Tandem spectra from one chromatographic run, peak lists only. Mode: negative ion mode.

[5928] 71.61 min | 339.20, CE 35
112.99 3
183.07 31
271.53 3
277.33 2
282.09 2
284.90 2
295.26 6
303.59 3
321.28 100
321.99 4
323.36 12
339.48 3

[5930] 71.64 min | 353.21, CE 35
195.03 3
255.07 3
257.33 3
259.28 9
273.22 4
293.24 3
309.37 5
311.50 3
317.42 8
319.39 3
335.29 100
337.19 29

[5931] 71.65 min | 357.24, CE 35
257.16 4
263.26 2
285.16 4
287.25 3
297.38 4
311.03 5
313.24 5
315.33 4
321.53 3
323.29 10
339.29 100
340.18 4
341.30 21

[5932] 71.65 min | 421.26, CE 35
156.83 4
181.08 7
185.11 5
206.55 8
213.42 4
243.20 14
245.15 6
249.08 14
279.01 12
286.39 5
303.96 10
321.52 17
325.33 10
336.02 3
338.26 43
339.34 69
341.30 11
345.33 15
353.01 16
357.44 100
361.09 14
363.13 15
365.08 4
372.94 10
375.24 26
376.87 4
379.09 8
381.73 23
384.04 27
385.22 24
389.42 3
403.14 33
405.19 5
413.09 14

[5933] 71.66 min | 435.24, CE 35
259.22 8
267.05 8
302.13 7
303.28 7
316.97 8
335.46 29
339.15 30
340.86 9
349.92 12
353.50 11
360.91 7
367.13 9
371.28 8
377.20 22
389.15 58
389.98 56
391.26 9
397.34 14
399.10 100
413.30 16
415.34 32
417.29 74
419.75 13
421.30 9
426.01 23
435.23 14

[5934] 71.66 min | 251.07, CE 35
79.71 8
81.96 9
94.77 9
96.85 15
109.14 4
123.04 6
127.04 12
165.20 4
167.07 14
167.91 11
169.11 13
178.91 10
182.95 11
189.43 14
194.93 23
206.91 22
208.04 21
208.66 9
209.30 31
214.55 14
223.07 44
224.28 7
232.96 94
235.23 16
236.18 5
251.10 100

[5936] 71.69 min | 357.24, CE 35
185.13 3
199.20 2
239.25 2
243.06 4
257.29 4
263.43 3
273.15 2
285.29 3
299.41 5
313.22 5
321.28 3
323.25 7
339.37 100
340.26 3
341.43 15

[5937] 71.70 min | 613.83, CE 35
188.74 22
292.88 26
297.36 47
311.77 16
341.47 9
345.40 12
369.31 40
370.78 13
426.40 26
443.04 43
457.43 26
478.01 32
485.08 25
518.69 17
532.26 57
545.21 9
549.08 86
555.42 23
563.50 34
565.18 42
567.35 50
568.07 34
570.05 23
575.40 13
576.99 10
584.96 70
587.91 47
591.94 33
595.43 50
596.26 100
614.05 31

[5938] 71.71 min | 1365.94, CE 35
633.81 38
965.93 100
1013.92 21
1156.62 57
1319.14 51

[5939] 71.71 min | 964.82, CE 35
408.13 14
538.46 47
774.31 20
840.29 50
875.35 24
918.11 63
926.88 23
946.49 100

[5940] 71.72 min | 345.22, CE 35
125.32 3
139.32 2
146.95 6
181.06 4
229.06 5
241.24 3
249.14 8
261.16 2
265.17 7
267.32 6
269.42 6
273.35 2
282.81 7
299.00 3
301.04 26
302.12 3
309.25 3
311.24 25
318.20 3
327.27 100
328.03 6
329.45 5

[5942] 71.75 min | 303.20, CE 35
285.22 100
287.26 3

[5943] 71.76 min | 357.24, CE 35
108.92 2
257.21 5
269.21 3
285.33 5
311.06 4
313.19 9
315.23 6
323.28 10
338.61 3
339.28 100
340.26 4
341.34 18

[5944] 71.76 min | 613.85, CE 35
203.07 8
283.01 12
323.10 11
325.14 19
369.18 21
383.43 7
396.15 12
400.09 17
407.49 18
467.21 40
486.09 11
493.95 24
498.38 28
515.57 9
516.39 25
524.74 42
527.05 13
530.97 9
533.49 27
544.97 89
552.94 24
565.62 12
566.86 41
569.12 8
570.34 22
570.97 12
571.99 22
578.47 100
591.55 24
595.05 8
596.05 11
597.14 20
613.77 17

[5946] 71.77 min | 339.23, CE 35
155.16 2
182.99 37
184.08 3
197.00 3
198.11 2
226.08 2
249.57 2
275.14 6
295.01 12
321.27 100
322.09 2
323.30 41
324.13 3
339.19 6

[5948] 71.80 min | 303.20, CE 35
285.21 100
287.30 3

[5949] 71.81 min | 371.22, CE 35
227.52 2
241.34 2
257.35 3
277.28 3
285.37 2
291.34 2
309.10 5
313.15 2
325.43 7
327.09 5
335.25 7
336.16 2
339.10 3
353.25 100
362.24 2

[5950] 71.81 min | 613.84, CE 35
231.12 64
281.53 25
284.38 20
334.10 31
372.18 36
416.99 25
435.10 20
469.31 18
498.16 48
502.27 36
507.32 31
520.70 25
545.96 100
567.20 17
567.81 15
569.59 66
593.83 34
595.53 48
596.19 19
596.83 62
604.51 22

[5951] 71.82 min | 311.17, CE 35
183.00 100
184.06 17
184.98 6
198.12 5
199.87 5
209.08 3
225.39 4
226.19 2
227.22 3
239.15 6
240.11 3
240.72 3
247.37 5
249.20 13
253.19 8
254.20 2
267.20 18
268.14 5
271.17 4
275.23 7
282.53 4
293.09 82
294.41 7
311.35 20

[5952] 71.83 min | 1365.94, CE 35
1290.07 100

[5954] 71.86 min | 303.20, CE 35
285.19 100
287.31 2

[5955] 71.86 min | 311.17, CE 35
139.09 2
182.99 100
183.99 14
195.12 2
196.93 9
198.06 5
212.22 3
213.16 4
225.10 5
226.12 3
247.31 3
248.82 6
249.51 5
251.24 2
253.27 3
267.26 15
274.67 4
293.12 49
311.26 22

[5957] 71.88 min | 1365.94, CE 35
855.51 77
1263.59 100

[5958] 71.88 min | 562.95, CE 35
171.30 9
187.68 10
219.13 14
245.16 5
250.05 15
388.18 9
391.22 16
399.61 8
405.48 19
418.15 24
429.26 17
431.35 9
447.86 8
455.09 26
477.08 9
498.31 19
499.05 13
503.31 11
516.23 45
517.16 44
518.36 6
519.43 28
526.46 26
527.21 18
544.32 40
545.18 100

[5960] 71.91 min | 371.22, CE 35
277.43 3
309.37 2
311.41 2
325.19 10
327.22 6
335.17 8
353.28 100

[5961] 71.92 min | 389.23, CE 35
163.80 2
172.97 3
185.16 13
213.13 2
214.95 3
217.11 7
224.29 2
229.38 3
233.02 8
241.25 3
247.39 7
253.24 6
261.26 8
275.12 4
285.35 3
287.42 2
289.42 5
301.40 2
309.15 3
313.17 3
317.37 2
320.96 2
321.61 3
329.41 6
339.50 3
343.27 24
343.93 3
345.33 5
347.00 3
353.20 22
355.27 4
359.25 3
371.29 100
372.16 7
373.20 12
380.01 3

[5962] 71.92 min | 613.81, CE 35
247.07 35
279.45 35
297.47 31
327.13 15
328.04 8
340.84 20
345.05 9
355.82 7
356.99 35
406.99 34
416.11 11
458.18 16
461.23 11
472.22 20
482.09 6
498.44 22
499.46 9
513.46 24
539.59 23
544.03 30
546.03 11
567.06 100
568.38 14
569.45 34
572.24 43
575.04 10
578.16 12
590.85 8
594.90 36
595.84 38
596.87 15
599.94 15
613.56 6

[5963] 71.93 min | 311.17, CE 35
92.99 5
169.99 7
183.03 100
183.90 14
197.04 3
198.14 4
210.95 3
227.08 3
236.06 4
239.17 5
242.87 3
247.09 9
249.25 18
252.35 3
254.08 4
266.94 9
269.31 5
270.96 2
293.19 67
295.67 3
311.30 15

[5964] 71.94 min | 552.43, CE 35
219.96 5
221.88 71
282.02 5
302.26 6
320.05 4
325.76 7
356.23 12
366.21 6
405.26 5
456.26 100
493.21 10
495.06 8
505.91 4
507.31 36
508.12 5
509.19 44
514.19 6
516.13 11
534.20 10
539.00 13

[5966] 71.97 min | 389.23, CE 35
159.01 4
183.99 5
205.20 16
219.05 13
225.34 3
231.22 4
233.34 4
241.10 6
245.41 10
247.24 6
249.92 5
259.17 5
261.35 9
275.39 14
281.10 5
285.49 12
289.16 9
293.12 9
301.33 6
303.19 7
303.91 7
320.81 6
335.00 5
336.96 8
339.33 4
342.76 9
343.68 12
345.61 29
348.16 6
353.39 28
357.22 12
363.60 9
371.19 100
372.16 9
373.74 6
374.67 6

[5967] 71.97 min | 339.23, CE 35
183.02 29
184.06 5
197.09 4
271.35 2
275.16 4
293.29 3
295.04 9
295.64 3
304.07 3
321.25 100
322.03 4
323.39 17
339.19 4

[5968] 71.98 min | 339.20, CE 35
183.00 21
184.21 5
196.95 2
225.16 3
239.13 2
254.43 2
270.95 2
275.22 4
293.33 2
295.11 17
321.25 100
323.30 7
339.23 2

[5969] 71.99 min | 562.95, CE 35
221.87 12
233.11 17
276.12 10
337.15 25
372.43 31
373.10 25
443.54 16
449.22 6
457.32 15
466.19 13
467.54 6
471.48 8
489.21 39
500.43 18
505.96 20
508.09 15
516.36 54
518.56 31
521.04 16
527.87 31
530.54 46
531.43 10
539.93 35
543.31 35
544.29 100
545.28 28
553.63 14
559.23 23

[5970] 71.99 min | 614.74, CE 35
247.11 12
270.15 13
331.41 37
334.23 17
401.36 14
405.46 16
486.37 8
495.01 25
508.32 17
524.86 53
527.80 43
529.86 79
530.73 15
545.86 56
554.80 18
558.95 100
559.61 22
561.47 7
567.10 11
568.27 25
569.25 66
570.24 22
570.87 58
573.07 11
579.03 17
582.04 10
587.93 9
594.89 5
596.17 92
597.02 77
598.35 8
601.21 6

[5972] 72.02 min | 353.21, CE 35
241.19 2
257.08 4
259.30 17
283.31 2
307.38 2
309.17 4
311.15 5
326.15 2
335.27 100
337.28 22
338.34 4

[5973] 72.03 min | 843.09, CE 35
454.06 12
499.08 35
532.13 19
572.51 10
581.40 28
586.83 46
753.32 9
796.44 15
806.57 50
824.92 100
833.64 27

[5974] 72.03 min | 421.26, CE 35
239.07 5
273.96 9
285.30 3
289.14 5
291.20 13
316.85 4
325.40 46
329.49 5
339.25 15
341.43 12
353.27 7
357.39 100
359.02 6
365.12 29
374.95 22
376.13 12
376.84 43
377.51 5
384.78 13
385.53 6
386.23 11
393.43 11
396.07 6
399.30 3
400.73 7
403.22 42
404.03 13
405.11 18

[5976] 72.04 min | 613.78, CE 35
181.87 29
205.65 16
242.98 24
268.85 23
341.34 15
393.08 26
401.02 9
417.45 16
427.37 37
434.93 14
442.32 11
443.76 13
446.56 9
468.44 39
470.23 19
484.57 15
488.95 11
513.07 9
521.45 19
533.32 9
538.66 15
551.51 32
567.38 100
568.43 19
569.67 46
571.11 11
576.16 40
594.00 40
595.71 70
613.97 41

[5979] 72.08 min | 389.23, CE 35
131.02 6
143.31 9
157.17 6
187.06 11
198.82 8
205.09 9
229.38 7
245.17 7
246.99 5
252.81 11
261.29 27
263.04 19
271.30 9
275.29 31
277.27 10
281.24 7
289.34 6
292.92 25
295.19 26
299.22 5
303.18 12
304.31 6
311.16 20
313.49 14
315.17 10
329.32 26
331.36 19
333.44 10
335.83 5
343.32 49
345.05 21
353.28 21
355.55 15
370.64 9
371.34 100
372.90 21

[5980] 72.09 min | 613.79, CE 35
175.28 12
220.21 13
259.37 11
265.18 9
289.33 7
325.25 13
341.20 10
373.19 13
383.55 7
404.72 12
456.53 19
486.03 10
504.78 28
515.14 4
516.66 7
536.70 6
542.31 15
545.38 7
550.06 28
551.90 14
555.22 23
560.55 7
567.23 14
567.99 8
569.24 13
571.11 6
578.17 24
585.02 17
586.73 30
591.16 8
595.26 100
595.87 6
596.50 16
613.78 12

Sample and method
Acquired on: LTQ-FT (Thermo Fisher Scientific)
Sample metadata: a blank or control run
Data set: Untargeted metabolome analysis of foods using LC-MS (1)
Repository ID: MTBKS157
